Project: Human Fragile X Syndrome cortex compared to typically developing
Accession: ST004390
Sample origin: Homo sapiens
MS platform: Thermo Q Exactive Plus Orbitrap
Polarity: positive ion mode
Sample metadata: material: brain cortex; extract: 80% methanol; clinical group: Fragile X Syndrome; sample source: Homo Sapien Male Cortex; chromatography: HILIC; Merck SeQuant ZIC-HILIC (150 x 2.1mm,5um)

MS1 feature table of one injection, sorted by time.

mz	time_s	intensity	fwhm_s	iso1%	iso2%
290.171	556	9.7e4	13	-	-
270.100	556	9.1e4	10	-	-
381.079	557	4.6e5	16	-	-
618.073	557	3.6e5	30	-	-
205.082	557	2.8e5	40	-	-
214.015	557	1.4e5	14	-	-
298.101	557	1.4e5	16	-	-
333.177	557	9.2e4	16	-	-
172.072	557	7.5e4	16	-	-
707.221	557	7.1e4	9	-	-
234.077	558	2.7e5	20	-	-
125.038	558	9.7e4	30	-	-
706.511	558	9.2e4	32	-	-
147.065	558	6.5e4	32	-	-
617.948	560	3.3e5	63	-	-
388.181	560	2.5e5	19	-	-
260.053	560	2.1e5	22	-	-
250.051	560	1.9e5	13	-	-
109.076	560	1.8e5	22	-	-
303.177	560	1.8e5	19	-	-
527.158	560	6.8e4	6	-	-
83.050	560	6.4e4	26	-	-
84.012	560	6.0e4	10	-	-
193.122	560	5.2e4	25	-	-
159.149	561	4.0e5	23	-	-
261.156	561	3.5e5	16	-	-
284.085	561	2.3e5	16	-	-
213.048	561	1.1e5	13	-	-
594.106	561	1.0e5	17	-	-
906.098	561	9.4e4	10	-	-
241.986	561	9.1e4	9	-	-
282.035	561	8.6e4	13	-	-
227.064	561	6.9e4	12	-	-
263.013	563	4.8e5	12	-	-
275.171	563	2.6e5	15	-	-
278.987	563	1.8e5	10	-	-
347.229	563	1.4e5	12	-	-
300.059	563	1.0e5	10	-	-
363.187	563	9.8e4	15	-	-
91.030	563	5.4e4	9	-	-
